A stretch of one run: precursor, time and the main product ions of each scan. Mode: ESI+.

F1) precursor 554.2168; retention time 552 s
145.063 / 3
187.146 / 4
210.133 / 4
243.069 / 4
250.048 / 4
252.179 / 5
268.057 / 6
270.040 / 8
270.082 / 3
272.058 / 4
280.059 / 7
287.083 / 5
306.999 / 3
308.098 / 5
309.109 / 3
310.108 / 19
320.049 / 3
322.109 / 4
323.214 / 4
337.152 / 5
338.106 / 32
339.104 / 12
365.177 / 3
401.046 / 4
454.236 / 3
536.201 / 6
537.206 / 5
554.220 / 100

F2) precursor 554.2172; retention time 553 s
202.055 / 4
238.107 / 4
243.103 / 5
252.179 / 5
268.062 / 5
269.075 / 5
273.081 / 4
280.055 / 5
281.062 / 4
288.095 / 5
308.062 / 4
308.914 / 4
310.107 / 19
311.114 / 4
323.179 / 5
323.278 / 4
338.105 / 37
339.107 / 13
351.116 / 5
365.177 / 9
413.823 / 4
432.819 / 5
506.159 / 4
527.988 / 4
536.199 / 7
536.756 / 5
537.204 / 4
554.218 / 100

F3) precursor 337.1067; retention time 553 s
106.092 / 15
118.067 / 14
129.071 / 13
135.100 / 9
147.119 / 9
157.025 / 8
161.138 / 24
170.130 / 9
171.138 / 11
173.132 / 12
177.130 / 10
179.048 / 15
189.169 / 18
238.268 / 8
249.079 / 14
266.093 / 10
279.179 / 15
288.987 / 9
290.939 / 10
296.072 / 13
306.191 / 16
306.821 / 11
315.088 / 18
316.914 / 17
325.164 / 11
335.050 / 11
335.251 / 11
337.107 / 100

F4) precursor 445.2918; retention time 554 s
117.074 / 8
123.116 / 6
145.098 / 5
155.026 / 8
165.005 / 5
177.039 / 5
191.031 / 8
223.162 / 5
241.154 / 5
241.219 / 5
259.098 / 5
300.869 / 5
305.178 / 6
314.890 / 6
321.150 / 5
333.110 / 6
334.121 / 7
343.223 / 35
369.975 / 8
390.220 / 6
392.097 / 6
403.146 / 8
403.186 / 17
404.191 / 12
421.982 / 6
425.373 / 8
443.325 / 9
445.293 / 100

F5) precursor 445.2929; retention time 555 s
119.089 / 7
121.025 / 6
123.120 / 5
124.014 / 5
133.102 / 9
161.131 / 18
173.132 / 5
177.164 / 5
183.090 / 6
183.114 / 6
241.167 / 5
241.221 / 12
246.135 / 5
247.074 / 7
259.172 / 6
311.721 / 6
329.169 / 5
334.113 / 12
335.135 / 9
336.136 / 9
343.221 / 21
393.148 / 6
397.230 / 5
403.120 / 6
403.192 / 49
404.197 / 10
425.377 / 7
445.289 / 100

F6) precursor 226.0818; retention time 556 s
119.971 / 34
131.050 / 28
141.009 / 31
143.960 / 31
155.006 / 29
155.067 / 28
157.062 / 34
162.007 / 39
163.942 / 29
168.059 / 29
175.038 / 60
178.994 / 30
184.043 / 36
184.885 / 30
184.970 / 31
187.042 / 37
187.070 / 29
193.051 / 46
197.061 / 37
199.040 / 28
201.058 / 28
203.064 / 100
211.080 / 43
213.054 / 65
214.067 / 76
215.076 / 37
216.072 / 36
224.081 / 64

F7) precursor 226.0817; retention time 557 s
128.061 / 39
137.997 / 32
139.995 / 23
155.090 / 34
158.967 / 29
167.082 / 29
169.061 / 61
171.977 / 30
173.060 / 23
173.975 / 26
175.035 / 39
185.058 / 100
186.956 / 47
187.037 / 35
192.906 / 27
201.969 / 24
202.057 / 27
203.064 / 72
209.155 / 25
211.070 / 29
212.020 / 35
212.069 / 38
212.153 / 25
213.055 / 95
214.063 / 69
215.057 / 27
223.006 / 24
226.083 / 43

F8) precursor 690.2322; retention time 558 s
201.062 / 4
226.051 / 3
233.078 / 6
280.061 / 3
284.058 / 9
296.061 / 3
310.073 / 4
310.108 / 21
311.112 / 8
313.147 / 3
322.115 / 3
323.084 / 4
324.088 / 9
325.090 / 4
337.080 / 3
338.102 / 68
339.107 / 28
340.112 / 6
341.121 / 5
351.116 / 3
352.129 / 8
353.136 / 5
415.113 / 3
690.233 / 100

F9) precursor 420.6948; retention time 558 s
332.119 / 30
333.117 / 5
341.123 / 100
342.127 / 13
350.128 / 40
387.114 / 8
419.165 / 5

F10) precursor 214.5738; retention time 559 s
143.996 / 6
151.038 / 4
153.071 / 6
156.049 / 7
157.964 / 6
162.007 / 6
167.040 / 9
167.083 / 5
170.042 / 11
173.037 / 9
176.041 / 6
180.055 / 6
183.080 / 5
188.043 / 7
189.064 / 5
191.044 / 8
192.046 / 6
194.065 / 11
198.083 / 7
202.081 / 6
203.066 / 100
212.073 / 62
213.052 / 6

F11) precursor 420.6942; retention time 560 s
332.122 / 24
341.123 / 100
341.348 / 5
342.124 / 10
350.129 / 44

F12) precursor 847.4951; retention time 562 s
227.090 / 10
241.218 / 9
467.299 / 100
468.300 / 28
469.301 / 7

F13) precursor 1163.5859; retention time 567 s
334.120 / 26
335.125 / 26
336.130 / 7
403.189 / 100
404.192 / 24
783.386 / 27
784.391 / 11

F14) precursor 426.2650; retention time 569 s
119.087 / 5
174.901 / 5
187.114 / 4
191.042 / 4
203.033 / 5
203.174 / 6
207.004 / 5
213.055 / 5
215.072 / 4
216.049 / 7
240.073 / 5
241.961 / 5
255.098 / 4
257.081 / 51
262.077 / 5
271.098 / 17
313.144 / 100
314.146 / 25
315.149 / 11
317.070 / 4
321.172 / 4
353.090 / 4
367.337 / 6
375.129 / 6
379.012 / 4
381.208 / 71
382.192 / 10

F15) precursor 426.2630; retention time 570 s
121.029 / 6
129.147 / 7
182.110 / 7
193.105 / 8
214.009 / 8
215.034 / 9
215.070 / 15
217.078 / 10
225.061 / 10
229.095 / 24
234.073 / 6
248.094 / 7
257.077 / 40
258.088 / 13
266.142 / 8
271.097 / 18
283.139 / 7
283.810 / 8
289.096 / 10
313.145 / 100
314.141 / 21
315.263 / 8
357.045 / 8
365.941 / 9
381.208 / 64
382.214 / 14
385.739 / 8
403.475 / 7

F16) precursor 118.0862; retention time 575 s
96.998 / 6
118.087 / 100

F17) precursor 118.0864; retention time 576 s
96.997 / 13
118.088 / 100

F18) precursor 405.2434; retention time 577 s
81.069 / 8
107.085 / 10
123.119 / 10
149.131 / 17
161.064 / 8
163.151 / 13
189.055 / 53
190.057 / 25
203.067 / 17
203.179 / 10
215.063 / 9
229.087 / 11
243.101 / 97
244.105 / 12
245.092 / 8
255.103 / 33
256.104 / 17
257.118 / 26
267.102 / 24
269.113 / 20
281.119 / 26
297.147 / 8
309.154 / 10
310.142 / 9
321.070 / 10
349.175 / 12
403.187 / 52
405.244 / 100

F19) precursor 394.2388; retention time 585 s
121.029 / 100
122.033 / 7
326.176 / 10
394.239 / 10

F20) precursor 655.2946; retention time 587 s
137.835 / 6
147.117 / 4
217.052 / 4
232.115 / 4
233.081 / 100
234.092 / 18
245.075 / 9
253.917 / 4
267.087 / 5
273.059 / 4
275.090 / 62
276.094 / 7
291.968 / 4
325.154 / 9
335.191 / 4
339.165 / 5
381.203 / 36
420.175 / 4
427.224 / 76
428.227 / 21
433.194 / 4
533.747 / 5
581.611 / 4
652.321 / 7

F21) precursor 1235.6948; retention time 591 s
427.225 / 100
428.227 / 29
429.231 / 5
831.460 / 19
832.463 / 10

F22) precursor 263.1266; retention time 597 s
119.970 / 6
128.064 / 6
159.039 / 57
168.044 / 96
169.046 / 7
170.042 / 7
177.051 / 100
178.044 / 6
180.042 / 7
186.053 / 51
187.054 / 8
188.057 / 17
203.059 / 4
212.081 / 5
215.238 / 5
222.099 / 26
231.105 / 68
240.111 / 85
241.108 / 6
243.302 / 4
249.085 / 6
249.118 / 50
252.120 / 35
258.119 / 7
260.150 / 5
260.848 / 4
261.122 / 41
263.130 / 10

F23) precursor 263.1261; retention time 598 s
150.033 / 8
152.038 / 5
157.034 / 6
159.039 / 38
168.045 / 69
168.184 / 6
170.054 / 5
177.050 / 100
177.216 / 7
179.048 / 8
180.045 / 5
186.055 / 47
187.062 / 7
210.068 / 12
222.099 / 19
231.104 / 58
240.110 / 42
241.114 / 8
242.103 / 8
243.979 / 4
249.089 / 7
249.115 / 43
250.119 / 9
251.816 / 5
252.120 / 32
263.123 / 11

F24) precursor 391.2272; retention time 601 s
144.056 / 5
155.085 / 5
169.052 / 4
172.918 / 4
187.037 / 10
197.057 / 5
211.074 / 16
213.055 / 11
214.063 / 6
229.086 / 100
230.094 / 18
263.896 / 5
268.042 / 4
326.887 / 4
389.235 / 4
391.227 / 80

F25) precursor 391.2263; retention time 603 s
86.885 / 9
158.081 / 7
161.097 / 7
162.870 / 8
171.081 / 7
179.139 / 5
183.081 / 9
184.084 / 7
185.061 / 6
187.040 / 15
192.087 / 6
201.079 / 6
209.955 / 5
213.053 / 15
229.045 / 8
229.086 / 100
230.097 / 18
248.099 / 5
273.102 / 6
310.237 / 6
329.848 / 6
331.214 / 10
353.308 / 6
354.156 / 5
367.190 / 6
368.724 / 5
381.260 / 8
391.227 / 79

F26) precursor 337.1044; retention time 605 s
111.027 / 9
144.085 / 9
159.119 / 9
161.132 / 14
173.164 / 11
185.012 / 10
193.131 / 9
211.138 / 9
214.990 / 10
237.223 / 11
241.211 / 10
273.965 / 9
285.199 / 9
289.013 / 9
294.238 / 9
295.197 / 11
303.229 / 21
303.748 / 19
304.061 / 9
313.207 / 55
314.733 / 11
317.812 / 12
331.216 / 100
332.159 / 9
333.067 / 9
335.181 / 29
335.225 / 44
337.105 / 88

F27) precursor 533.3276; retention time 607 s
203.181 / 8
215.068 / 4
221.195 / 4
229.087 / 4
257.083 / 15
271.102 / 6
313.142 / 100
314.119 / 4
314.150 / 19
533.328 / 40

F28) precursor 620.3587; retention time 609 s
86.095 / 7
120.081 / 16
215.040 / 6
217.077 / 6
327.160 / 5
336.083 / 5
354.160 / 5
355.190 / 5
371.203 / 5
397.207 / 12
402.173 / 6
419.748 / 8
420.234 / 5
420.739 / 7
429.166 / 5
463.227 / 6
482.270 / 7
494.251 / 6
494.280 / 11
498.316 / 5
499.237 / 5
517.257 / 6
521.106 / 4
533.829 / 6
545.249 / 4
549.321 / 5
612.353 / 6
620.359 / 100

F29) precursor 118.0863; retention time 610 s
94.940 / 16
118.085 / 100

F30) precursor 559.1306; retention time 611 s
135.043 / 1
147.116 / 2
223.062 / 3
224.064 / 2
225.063 / 4
227.043 / 2
229.073 / 1
258.924 / 1
270.014 / 1
286.020 / 2
287.008 / 1
299.078 / 2
300.063 / 2
301.061 / 2
302.048 / 1
338.107 / 2
355.070 / 1
357.063 / 2
371.100 / 2
372.098 / 4
373.098 / 8
374.098 / 4
437.791 / 1
447.130 / 2
447.311 / 3
546.276 / 2
556.346 / 1
559.130 / 100

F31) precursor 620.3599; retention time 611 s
86.096 / 16
120.080 / 24
162.137 / 10
215.072 / 11
225.167 / 11
241.053 / 10
243.004 / 15
276.071 / 13
284.104 / 10
310.178 / 10
322.110 / 14
364.123 / 10
419.746 / 11
421.155 / 10
461.188 / 11
467.239 / 11
476.270 / 13
487.137 / 42
501.220 / 10
513.786 / 11
522.343 / 10
549.822 / 19
555.196 / 18
563.822 / 11
566.232 / 16
618.371 / 13
618.853 / 31
620.365 / 100

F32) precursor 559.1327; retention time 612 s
223.065 / 2
224.071 / 2
225.044 / 3
225.065 / 3
226.048 / 1
267.121 / 1
287.010 / 2
297.083 / 1
299.073 / 1
300.080 / 1
301.061 / 2
303.144 / 1
312.091 / 1
325.046 / 1
329.156 / 1
355.073 / 1
357.070 / 3
371.101 / 2
372.102 / 3
373.101 / 5
374.100 / 3
375.108 / 1
418.039 / 1
440.185 / 1
547.636 / 1
556.336 / 1
557.335 / 1
559.133 / 100

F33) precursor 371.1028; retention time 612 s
91.060 / 15
135.959 / 7
175.152 / 7
183.083 / 7
222.203 / 10
239.087 / 8
260.926 / 7
266.057 / 8
266.996 / 22
268.980 / 23
270.981 / 7
281.052 / 7
283.029 / 10
285.009 / 36
299.067 / 15
300.072 / 14
303.021 / 8
315.075 / 8
315.099 / 11
322.056 / 7
324.092 / 9
344.170 / 8
355.073 / 100
356.068 / 15
357.040 / 7
358.086 / 7
365.104 / 11
371.104 / 32

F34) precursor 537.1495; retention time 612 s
167.051 / 7
190.999 / 8
209.017 / 9
223.064 / 84
224.069 / 12
225.043 / 67
226.049 / 20
227.024 / 10
252.174 / 12
266.997 / 16
267.998 / 8
281.053 / 11
283.033 / 16
285.011 / 36
286.005 / 17
287.006 / 7
297.082 / 6
299.060 / 53
301.057 / 8
302.155 / 6
355.072 / 100
356.074 / 43
357.069 / 19
359.025 / 9
371.101 / 87
372.107 / 19
373.100 / 18
375.094 / 9

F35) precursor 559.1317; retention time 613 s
161.095 / 1
223.067 / 2
224.062 / 1
225.059 / 2
226.050 / 1
245.159 / 1
285.013 / 1
287.008 / 1
298.086 / 1
299.066 / 1
300.066 / 1
301.063 / 1
329.206 / 1
347.172 / 1
357.069 / 2
358.069 / 1
368.001 / 1
371.102 / 1
372.097 / 1
373.102 / 4
374.105 / 2
375.092 / 1
376.083 / 1
389.668 / 1
513.215 / 1
541.539 / 1
557.439 / 1
559.132 / 100

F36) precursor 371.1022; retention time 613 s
90.975 / 11
91.056 / 25
119.055 / 11
123.117 / 11
149.049 / 14
167.053 / 15
168.056 / 16
213.067 / 14
257.105 / 13
265.017 / 11
267.000 / 14
281.062 / 13
283.155 / 11
285.016 / 47
287.011 / 11
294.058 / 12
299.064 / 21
300.063 / 20
303.020 / 17
305.009 / 11
310.878 / 12
315.088 / 18
327.169 / 12
340.857 / 12
355.000 / 16
355.068 / 100
355.905 / 11
356.072 / 32

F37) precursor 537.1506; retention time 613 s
167.056 / 9
196.116 / 12
223.065 / 58
224.062 / 10
225.040 / 53
226.044 / 11
227.019 / 14
252.175 / 24
259.102 / 12
266.999 / 26
281.055 / 15
283.031 / 13
285.007 / 42
286.010 / 21
287.007 / 13
297.073 / 11
299.063 / 40
300.058 / 12
301.071 / 18
337.363 / 10
355.019 / 10
355.066 / 83
356.075 / 38
357.067 / 22
359.031 / 19
371.105 / 100
372.104 / 28
373.105 / 23

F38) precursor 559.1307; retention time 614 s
112.029 / 4
149.046 / 3
163.122 / 2
187.093 / 2
225.053 / 3
227.036 / 6
245.053 / 3
260.107 / 3
263.216 / 2
269.000 / 4
292.882 / 3
297.053 / 3
299.058 / 4
307.031 / 3
312.850 / 2
359.247 / 3
371.103 / 3
373.196 / 3
374.099 / 5
378.291 / 8
441.171 / 3
509.348 / 3
515.201 / 3
517.186 / 2
526.790 / 3
555.646 / 3
556.230 / 3
559.133 / 100

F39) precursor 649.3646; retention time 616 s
105.034 / 22
254.119 / 100
255.120 / 20
396.252 / 5
649.362 / 21

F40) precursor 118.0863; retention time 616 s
93.944 / 8
118.085 / 100

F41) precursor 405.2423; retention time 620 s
81.009 / 10
105.068 / 10
119.072 / 27
131.050 / 19
137.134 / 10
161.131 / 12
175.040 / 13
176.048 / 19
187.041 / 15
189.059 / 36
197.057 / 14
203.063 / 12
213.093 / 21
229.092 / 21
243.098 / 22
244.112 / 33
245.117 / 43
255.104 / 23
257.088 / 10
266.092 / 9
269.118 / 10
333.111 / 14
334.133 / 11
345.243 / 13
385.133 / 12
403.186 / 15
403.230 / 29
405.246 / 100

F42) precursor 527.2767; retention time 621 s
113.043 / 2
131.049 / 2
133.101 / 2
144.095 / 2
155.089 / 3
160.940 / 2
161.132 / 3
189.054 / 11
193.105 / 2
195.058 / 2
269.124 / 2
303.098 / 2
320.886 / 2
342.238 / 2
344.245 / 2
365.128 / 7
366.135 / 4
373.275 / 2
393.215 / 2
425.206 / 25
426.211 / 6
445.860 / 2
467.373 / 2
485.224 / 3
492.962 / 3
525.288 / 5
525.372 / 5
527.279 / 100

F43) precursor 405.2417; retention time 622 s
133.103 / 10
135.114 / 12
137.102 / 9
159.051 / 11
160.052 / 8
161.135 / 19
181.071 / 8
189.055 / 65
190.061 / 25
199.077 / 11
203.071 / 20
213.055 / 12
213.094 / 9
229.090 / 16
230.084 / 9
243.106 / 34
245.119 / 27
255.101 / 18
256.106 / 12
269.117 / 23
295.141 / 13
346.116 / 12
350.186 / 19
375.270 / 9
386.282 / 8
403.197 / 14
403.228 / 11
405.245 / 100

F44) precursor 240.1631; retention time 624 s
83.083 / 8
95.088 / 11
97.099 / 23
98.975 / 5
109.098 / 4
111.111 / 7
112.120 / 4
113.044 / 5
123.115 / 5
131.002 / 48
148.892 / 6
149.012 / 62
156.885 / 4
167.023 / 39
175.004 / 5
177.114 / 6
185.033 / 4
189.056 / 9
199.139 / 7
201.056 / 9
208.149 / 16
217.147 / 94
219.144 / 12
222.755 / 6
223.207 / 4
226.151 / 100
227.145 / 12
236.158 / 7

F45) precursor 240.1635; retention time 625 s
81.070 / 5
83.087 / 6
85.101 / 13
100.991 / 9
109.104 / 8
111.123 / 10
112.993 / 9
123.115 / 6
131.002 / 44
149.012 / 35
151.148 / 5
167.022 / 35
169.021 / 5
172.007 / 4
177.048 / 6
208.141 / 15
208.219 / 6
209.141 / 8
217.146 / 64
217.192 / 6
217.881 / 6
218.149 / 17
219.145 / 8
223.067 / 5
226.155 / 100
228.849 / 6
229.149 / 6
230.081 / 5

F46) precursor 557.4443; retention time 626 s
112.028 / 17
158.906 / 15
201.036 / 16
229.085 / 19
245.161 / 33
261.032 / 19
267.064 / 14
272.053 / 16
319.880 / 17
327.065 / 15
334.975 / 14
341.237 / 21
341.300 / 20
352.118 / 19
352.873 / 16
359.246 / 47
378.248 / 53
378.287 / 100
378.794 / 49
379.292 / 17
381.197 / 18
387.299 / 14
411.183 / 20
506.160 / 20
515.201 / 28
554.217 / 28
555.256 / 18
557.438 / 68

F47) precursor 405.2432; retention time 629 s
169.064 / 2
175.078 / 2
198.095 / 2
199.083 / 2
203.072 / 3
211.074 / 6
225.095 / 2
227.071 / 11
227.101 / 2
241.089 / 3
243.102 / 46
243.958 / 3
244.107 / 9
260.915 / 2
318.161 / 2
360.343 / 2
373.223 / 3
385.734 / 2
387.826 / 2
403.190 / 2
405.241 / 100

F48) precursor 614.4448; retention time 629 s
83.050 / 3
100.073 / 6
121.101 / 4
144.076 / 3
144.091 / 3
147.080 / 3
148.116 / 4
156.099 / 4
159.118 / 3
161.128 / 3
199.148 / 4
203.175 / 3
214.161 / 3
254.187 / 4
285.256 / 4
295.244 / 4
299.137 / 3
309.233 / 3
397.198 / 3
415.172 / 4
471.482 / 3
483.343 / 4
537.390 / 6
554.451 / 4
571.568 / 3
603.534 / 3
603.655 / 3
614.442 / 100

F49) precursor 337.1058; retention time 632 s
100.898 / 9
149.131 / 9
157.052 / 8
162.894 / 10
189.001 / 7
191.040 / 8
199.047 / 7
205.001 / 8
232.089 / 11
240.914 / 9
244.014 / 9
281.080 / 6
295.915 / 9
296.009 / 18
298.316 / 5
304.377 / 15
306.880 / 7
308.684 / 15
308.855 / 7
308.916 / 16
311.872 / 7
317.158 / 11
320.836 / 8
321.314 / 9
322.979 / 9
335.184 / 6
335.295 / 9
337.105 / 100

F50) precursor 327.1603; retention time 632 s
106.071 / 9
121.102 / 9
176.970 / 7
208.094 / 9
211.931 / 8
233.906 / 7
239.072 / 39
242.058 / 7
247.927 / 9
249.061 / 11
255.028 / 8
259.096 / 12
261.898 / 16
271.095 / 21
272.102 / 18
273.106 / 11
278.907 / 7
279.900 / 7
281.844 / 6
284.147 / 7
285.118 / 18
285.280 / 11
286.116 / 10
293.828 / 6
297.108 / 9
320.964 / 8
321.991 / 6
327.165 / 100

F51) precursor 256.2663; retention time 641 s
84.959 / 21
85.100 / 20
111.077 / 20
135.053 / 25
156.045 / 23
161.010 / 37
177.057 / 24
177.968 / 24
189.037 / 19
189.057 / 43
191.031 / 21
197.102 / 18
202.030 / 18
210.916 / 25
215.929 / 42
216.047 / 18
217.052 / 78
220.890 / 31
227.069 / 38
229.050 / 100
231.077 / 31
235.880 / 20
235.897 / 19
241.088 / 19
243.069 / 35
244.043 / 19
244.073 / 43
251.908 / 48

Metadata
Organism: Citrus sinensis
Acquired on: maXis 4G
Preparation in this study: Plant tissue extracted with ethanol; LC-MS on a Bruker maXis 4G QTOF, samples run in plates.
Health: Sick
Hlb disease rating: 4.5
Strain: Parson Brown
Material: Roots
Genotype: rootstock: Sour Orange
Data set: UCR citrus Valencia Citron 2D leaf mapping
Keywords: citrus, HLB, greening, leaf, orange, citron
